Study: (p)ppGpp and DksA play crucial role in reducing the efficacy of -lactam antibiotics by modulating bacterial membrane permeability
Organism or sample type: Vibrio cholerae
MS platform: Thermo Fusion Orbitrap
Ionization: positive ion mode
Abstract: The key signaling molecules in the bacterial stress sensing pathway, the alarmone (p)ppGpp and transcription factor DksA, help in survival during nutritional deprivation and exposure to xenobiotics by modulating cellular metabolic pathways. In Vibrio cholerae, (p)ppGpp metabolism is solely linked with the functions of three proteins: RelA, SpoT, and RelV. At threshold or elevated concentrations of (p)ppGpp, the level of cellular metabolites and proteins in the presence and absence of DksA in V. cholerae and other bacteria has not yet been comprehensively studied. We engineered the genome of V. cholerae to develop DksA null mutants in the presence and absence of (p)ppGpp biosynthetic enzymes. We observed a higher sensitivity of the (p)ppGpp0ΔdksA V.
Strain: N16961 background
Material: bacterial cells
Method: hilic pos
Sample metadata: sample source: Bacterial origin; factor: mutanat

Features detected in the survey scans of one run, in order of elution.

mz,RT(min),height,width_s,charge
226.1590,17.82,7.3e3,123,-
239.2006,17.82,5.2e3,181,-
195.1228,17.85,1.0e4,12,-
183.1016,17.88,7.7e3,151,-
125.1074,17.88,5.0e3,32,-
219.0176,17.91,1.2e4,179,-
213.1849,17.91,8.0e3,273,-
221.1536,17.91,8.0e3,282,-
546.6533,17.91,6.0e3,101,-
334.8646,17.94,5.4e3,154,-
138.0550,17.94,5.2e3,96,-
209.1536,17.97,7.2e3,142,-
187.1329,17.97,5.2e3,123,-
241.2162,18.00,1.0e4,240,-
348.3110,18.00,6.5e3,220,-
286.7766,18.00,5.6e3,158,-
219.1744,18.03,7.2e3,135,-
139.0503,18.06,1.0e4,733,-
75.0554,18.06,8.1e3,197,-
177.0071,18.09,1.6e4,215,-
372.8300,18.09,6.0e3,144,-
274.2459,18.09,5.4e3,153,-
153.0911,18.12,6.2e3,431,-
283.2632,18.12,6.2e3,254,-
287.2217,18.15,7.0e4,360,-
136.0216,18.15,3.3e4,358,-
234.2428,18.15,1.4e4,201,-
263.2486,18.15,6.3e3,9,-
199.1693,18.18,6.6e4,209,-
84.0445,18.18,6.2e3,201,-
394.3470,18.18,5.9e3,186,-
155.1431,18.21,7.6e3,211,-
110.0601,18.21,6.8e3,169,-
360.7171,18.21,5.8e3,25,-
102.0551,18.23,7.0e3,287,-
200.1726,18.26,1.1e4,245,-
263.2493,18.26,9.4e3,53,-
217.1071,18.29,2.1e4,557,-
153.1274,18.29,2.0e4,234,-
143.1067,18.29,1.2e4,188,-
136.0758,18.29,9.2e3,252,-
217.2162,18.29,7.8e3,82,-
421.3222,18.29,6.4e3,185,-
195.1228,18.32,1.2e4,45,-
236.1129,18.32,5.6e3,252,-
408.6262,18.32,5.1e3,91,-
466.1397,18.35,2.3e4,259,1
371.1013,18.35,1.2e4,179,-
73.0649,18.35,9.0e3,199,-
484.0762,18.35,5.9e3,174,-
611.1849,18.35,5.1e3,55,-
137.1326,18.38,3.3e4,268,-
155.1067,18.38,8.5e3,119,-
157.0860,18.38,6.1e3,202,-
288.2250,18.41,1.4e4,232,-
323.2987,18.41,7.0e3,374,-
122.0601,18.41,5.6e3,140,-
174.1125,18.41,5.3e3,117,-
138.9195,18.44,7.4e3,78,-
162.0761,18.44,5.9e3,156,-
125.0962,18.47,8.8e3,183,-
160.0455,18.47,7.6e3,241,-
111.0805,18.47,7.2e3,108,-
116.9860,18.47,6.2e3,271,-
465.1425,18.50,6.3e4,296,-
472.5763,18.50,5.4e3,23,-
128.1071,18.50,5.3e3,46,-
168.1231,18.50,5.1e3,121,-
139.0754,18.53,1.3e4,275,-
81.0700,18.53,1.2e4,216,-
266.8392,18.53,6.0e3,69,-
144.1020,18.53,5.9e3,124,-
124.0394,18.56,5.4e4,699,-
305.2516,18.56,2.0e4,302,-
109.0761,18.56,1.5e4,467,-
133.0860,18.56,1.1e4,218,-
227.2006,18.56,7.6e3,197,-
125.0598,18.56,5.4e3,27,-
447.1166,18.59,2.2e4,245,-
140.1152,18.59,1.3e4,225,-
185.1536,18.59,9.4e3,227,-
104.0788,18.59,5.2e3,75,-
229.1435,18.59,5.1e3,91,-
446.1194,18.62,3.0e4,248,-
146.0812,18.65,1.1e4,360,-
368.8621,18.65,6.4e3,51,-
123.1169,18.65,5.8e3,101,-
79.0214,18.68,4.2e4,138,-
174.1601,18.68,2.8e4,45,-
469.2771,18.68,7.4e3,396,-
448.1168,18.68,7.3e3,98,-
137.1074,18.68,6.2e3,160,-
485.0734,18.68,6.0e3,131,-
213.1486,18.74,5.1e3,75,-
151.1118,18.77,8.0e3,163,-
176.0929,18.80,5.8e3,37,-
144.0656,18.80,5.7e3,201,-
171.1380,18.83,1.5e4,280,-
255.2319,18.86,1.5e4,255,-
195.1227,18.86,1.2e4,11,-
113.0710,18.86,7.1e3,218,-
151.0965,18.89,1.3e4,598,-
104.0707,18.89,1.3e4,151,-
152.1282,18.89,1.2e4,310,-
466.1487,18.89,6.5e3,71,-
87.0442,18.89,6.2e3,43,-
106.0864,18.89,5.6e3,71,-
225.1849,18.89,5.1e3,46,-
183.1380,18.92,6.0e3,68,-
203.2230,18.94,3.9e4,172,-
256.1908,18.94,5.2e3,163,-
127.0754,18.97,6.8e3,131,-
126.0550,18.97,6.1e3,130,-
332.8109,19.00,6.0e3,48,-
86.0602,19.03,7.9e3,131,-
222.1125,19.06,6.6e3,78,-
173.1172,19.06,6.0e3,220,-
246.7897,19.06,5.6e3,110,-
326.8515,19.06,5.6e3,131,-
101.0710,19.06,5.0e3,23,-
112.0758,19.09,7.4e3,46,-
290.2771,19.12,7.3e3,92,-
408.7229,19.12,5.2e3,99,-
297.2173,19.15,2.6e4,344,1
271.2268,19.18,1.5e4,408,-
318.8427,19.18,8.3e3,76,-
334.7903,19.18,5.6e3,67,-
388.7202,19.18,5.2e3,21,-
159.1128,19.21,1.1e4,231,-
352.7619,19.21,5.9e3,92,-
123.0554,19.24,3.5e4,119,-
263.2492,19.24,8.7e3,37,-
125.0710,19.24,7.8e3,108,-
252.8627,19.24,5.3e3,16,-
199.1328,19.24,5.2e3,11,-
284.8054,19.27,6.6e3,67,-
272.2221,19.30,8.4e3,16,-
124.0870,19.30,5.2e3,46,-
163.1329,19.33,7.9e4,747,-
100.0758,19.33,1.1e4,412,-
98.0602,19.33,5.1e3,20,-
194.1176,19.36,4.3e4,369,-
281.2475,19.36,5.9e3,11,-
302.7456,19.36,5.8e3,43,-
337.2139,19.36,5.1e3,11,-
299.2581,19.39,1.8e4,12,-
375.0794,19.39,1.4e4,11,-
440.2679,19.39,8.7e3,9,-
295.2269,19.39,6.4e3,14,-
416.2678,19.39,5.8e3,7,-
389.0951,19.42,3.3e4,9,-
463.0276,19.42,1.4e4,9,-
373.1211,19.42,1.3e4,9,-
403.1107,19.45,3.2e4,9,-
150.1125,19.45,2.3e4,121,-
387.1370,19.45,9.8e3,11,-
344.2270,19.45,7.8e3,20,-
98.9189,19.45,5.5e3,14,-
166.0863,19.48,1.5e4,174,-
98.0714,19.48,9.5e3,57,-
477.0432,19.48,8.7e3,7,-
203.0855,19.51,8.3e3,82,-
332.1623,19.54,3.5e4,14,1
310.2014,19.54,8.1e3,20,-
173.0822,19.54,6.6e3,11,-
660.4896,19.57,2.1e4,7,-
616.4632,19.57,2.1e4,9,-
327.0082,19.57,2.1e4,16,-
228.1958,19.57,1.8e4,11,-
704.5160,19.57,1.6e4,7,-
332.2796,19.57,9.3e3,9,-
839.2890,19.57,8.6e3,9,-
330.2639,19.57,8.1e3,12,-
212.1645,19.57,8.1e3,34,-
263.2493,19.57,7.3e3,80,-
658.5101,19.59,7.9e4,9,1
343.2956,19.59,7.5e4,9,1
556.4421,19.59,7.5e4,9,1
484.2543,19.59,6.8e4,11,1
600.4682,19.59,6.7e4,9,1
702.5362,19.59,5.5e4,7,1
644.4945,19.59,5.1e4,9,1
628.4997,19.59,4.8e4,9,1
590.4265,19.59,3.6e4,7,-
688.5207,19.59,3.5e4,9,1
169.1336,19.59,3.4e4,32,-
672.5259,19.59,3.1e4,9,1
746.5626,19.59,3.0e4,9,1
634.4525,19.59,2.6e4,7,-
528.4108,19.59,2.6e4,9,-
572.4369,19.59,2.3e4,9,-
678.4788,19.59,2.3e4,7,-
732.5469,19.59,2.3e4,7,-
346.2773,19.59,2.3e4,9,-
329.0053,19.59,2.1e4,20,-
484.3844,19.59,2.0e4,9,-
238.1802,19.59,2.0e4,12,-
440.3583,19.59,1.9e4,7,-
790.5889,19.59,1.8e4,9,-
722.5052,19.59,1.7e4,9,-
576.4106,19.59,1.6e4,9,-
620.4372,19.59,1.6e4,9,-
396.3321,19.59,1.5e4,9,-
591.3871,19.59,1.5e4,7,-
194.1539,19.59,1.4e4,21,-
288.2534,19.59,1.4e4,11,-
664.4633,19.59,1.4e4,7,-
226.1802,19.59,1.4e4,41,-
532.3845,19.59,1.2e4,9,-
267.1720,19.59,1.1e4,9,-
505.1836,19.59,1.1e4,11,-
561.3766,19.59,1.0e4,11,-
834.6141,19.59,9.9e3,7,-
368.2199,19.59,9.6e3,9,-
752.5152,19.59,9.5e3,7,-
294.2065,19.59,8.8e3,11,-
621.3969,19.59,8.6e3,11,-
308.2797,19.59,8.6e3,7,-
314.2691,19.59,7.5e3,14,-
665.4228,19.59,7.0e3,12,-
331.0023,19.59,6.5e3,14,-
269.2475,19.59,5.6e3,12,-
134.0713,19.59,5.5e3,20,-
584.4734,19.62,6.8e4,11,1
452.3947,19.62,6.3e4,9,1
394.3529,19.62,5.7e4,9,-
424.3634,19.62,5.4e4,9,1
293.1748,19.62,5.0e4,12,1
205.0859,19.62,4.9e4,11,-
432.2382,19.62,4.6e4,12,1
473.2648,19.62,3.9e4,11,1
408.3685,19.62,3.7e4,11,-
546.4003,19.62,3.6e4,11,1
371.3266,19.62,3.3e4,9,-
502.3740,19.62,3.2e4,7,-
415.2116,19.62,2.8e4,11,1
380.3371,19.62,2.8e4,11,-
503.3346,19.62,1.8e4,7,-
364.3422,19.62,1.8e4,12,-
278.1752,19.62,1.8e4,11,-
547.3608,19.62,1.8e4,7,-
210.1853,19.62,1.7e4,12,-
458.3477,19.62,1.7e4,9,-
209.1649,19.62,1.6e4,12,-
428.3372,19.62,1.6e4,9,-
306.3003,19.62,1.5e4,236,-
316.2847,19.62,1.5e4,7,-
331.1306,19.62,1.4e4,7,-
458.3842,19.62,1.3e4,9,-
223.0965,19.62,1.3e4,14,-
272.2585,19.62,1.2e4,11,-
459.3084,19.62,1.2e4,12,-
453.1676,19.62,1.1e4,7,-
303.2896,19.62,1.0e4,16,-
517.3499,19.62,9.9e3,9,-
290.2689,19.62,9.2e3,18,-
414.3216,19.62,9.1e3,7,-
377.3264,19.62,8.7e3,7,-
473.3245,19.62,8.1e3,9,-
351.3300,19.62,8.1e3,27,-
410.3476,19.62,7.8e3,7,-
530.3690,19.62,5.9e3,7,-
353.0787,19.65,4.5e4,9,1
332.1494,19.65,4.1e4,11,-
315.1227,19.65,3.7e4,11,-
149.0598,19.65,3.5e4,11,-
343.1541,19.65,3.4e4,11,-
307.1905,19.65,2.9e4,11,-
163.0754,19.65,2.8e4,9,-
352.3210,19.65,2.3e4,11,-
208.1696,19.65,2.2e4,12,-
507.2280,19.65,2.0e4,7,-
360.1806,19.65,1.9e4,11,-
399.3583,19.65,1.7e4,7,-
318.2064,19.65,1.7e4,9,-
381.1100,19.65,1.6e4,11,-
191.1040,19.65,1.4e4,43,-
701.0054,19.65,1.4e4,7,-
699.0061,19.65,1.2e4,7,-
237.1961,19.65,1.2e4,16,-
335.0142,19.65,1.2e4,7,-
313.1435,19.65,1.0e4,12,-
320.3160,19.65,8.9e3,28,-
404.9554,19.65,8.2e3,12,-
322.1802,19.65,8.0e3,7,-
321.2060,19.65,7.9e3,7,-
390.2771,19.65,6.9e3,11,-
356.3523,19.68,7.0e4,14,1
338.3418,19.68,6.3e4,16,1
384.3473,19.68,5.9e4,14,1
394.3083,19.68,5.2e4,12,1
251.9811,19.68,4.7e4,16,-
388.3422,19.68,4.0e4,12,-
409.2716,19.68,3.8e4,14,1
414.4055,19.68,2.7e4,20,1
422.3031,19.68,2.4e4,20,-
253.9795,19.68,2.1e4,16,-
425.3051,19.68,1.3e4,9,-
148.0250,19.68,1.2e4,9,-
88.0217,19.68,1.2e4,11,-
298.0574,19.68,1.1e4,7,-
300.2897,19.68,1.0e4,9,-
310.3105,19.68,7.4e3,48,-
541.3922,19.68,6.6e3,12,-
367.2381,19.71,5.4e4,11,1
429.2403,19.71,4.1e4,12,1
125.1074,19.71,3.0e4,25,-
176.0932,19.71,1.1e4,39,-
449.3373,19.71,8.9e3,9,-
384.7721,19.71,7.5e3,11,-
641.4447,19.71,7.1e3,12,-
159.0917,19.71,6.3e3,11,-
442.4004,19.74,2.2e4,16,-
444.4049,19.74,1.4e4,30,-
457.2716,19.74,1.2e4,21,-
269.0995,19.74,1.2e4,18,-
224.1071,19.74,9.5e3,11,-
416.3734,19.74,9.0e3,11,-
97.0762,19.74,8.4e3,32,-
122.0965,19.74,7.6e3,16,-
399.3470,19.74,6.9e3,25,-
268.8314,19.74,6.1e3,59,-
284.8054,19.74,5.1e3,21,-
569.3637,19.77,1.4e4,14,1
447.3469,19.77,1.2e4,12,-
276.2533,19.77,7.9e3,53,-
426.6943,19.77,7.3e3,82,-
243.1829,19.77,7.2e3,7,-
292.7979,19.77,6.5e3,67,-
465.3341,19.77,6.4e3,9,-
353.2224,19.80,4.6e4,16,1
531.4079,19.80,3.5e4,16,1
170.1540,19.80,9.6e3,23,-
181.1699,19.83,6.5e4,18,1
462.3613,19.83,2.0e4,21,1
427.3783,19.83,1.6e4,27,1
484.6529,19.83,6.5e3,71,-
423.3067,19.83,5.9e3,12,-
487.2189,19.86,7.5e3,36,-
368.7224,19.86,6.7e3,98,-
174.1601,19.89,3.9e4,126,-
237.2326,19.89,2.5e4,12,-
483.2906,19.89,1.0e4,21,-
169.0761,19.89,8.4e3,23,-
246.7897,19.89,6.9e3,99,-
101.0962,19.89,6.1e3,101,-
223.2169,19.92,1.5e4,14,-
111.0918,19.92,1.1e4,59,-
352.7619,19.92,6.1e3,53,-
534.5590,19.92,5.6e3,90,-
130.0863,19.92,5.4e3,25,-
548.5355,19.92,5.4e3,18,-
171.1380,19.92,5.2e3,27,-
120.9663,19.92,5.1e3,9,-
195.1856,19.95,7.0e4,12,1
209.2012,19.95,1.7e4,12,-
384.6963,19.95,1.4e4,89,-
252.8055,19.95,8.7e3,80,-
560.4712,19.95,8.7e3,23,-
721.5068,19.98,6.0e4,27,1
515.4130,19.98,4.7e4,20,1
701.4097,19.98,3.2e4,20,1
288.2897,19.98,2.7e4,23,-
167.1543,19.98,1.9e4,25,-
168.8622,19.98,1.4e4,98,-
537.3950,19.98,9.5e3,23,-
708.5116,19.98,6.4e3,21,-
436.6472,19.98,5.7e3,35,-
139.1230,20.01,3.5e4,28,-
202.1802,20.01,2.9e4,57,-
153.1387,20.01,1.9e4,25,-
532.5616,20.01,7.8e3,80,-
334.7903,20.01,6.6e3,48,-
250.8653,20.01,6.3e3,23,-
366.7251,20.01,6.1e3,67,-
546.6532,20.01,5.6e3,43,-
274.2741,20.04,2.1e4,16,-
573.4662,20.04,1.9e4,21,1
378.6809,20.04,8.7e3,110,-
314.7876,20.07,7.8e3,60,-
242.7948,20.10,2.8e4,110,-
692.3767,20.10,5.8e3,12,-
558.5854,20.10,5.8e3,80,-
512.5772,20.10,5.3e3,14,-
684.2030,20.13,2.5e4,32,1
600.5201,20.13,1.1e4,20,-
292.7926,20.13,6.0e3,59,-
221.1384,20.13,5.1e3,46,-
94.9297,20.16,6.0e4,222,-
244.7920,20.16,2.0e4,108,-
324.7405,20.16,1.7e4,170,-
300.7534,20.16,1.6e4,114,-
382.6989,20.16,1.2e4,82,-
320.7222,20.16,1.2e4,99,-
350.7642,20.16,1.0e4,60,-
402.6680,20.16,8.4e3,83,-
276.8316,20.16,6.8e3,53,-
410.7203,20.16,6.7e3,94,-
584.6092,20.16,5.9e3,35,-
450.7206,20.16,5.6e3,41,-
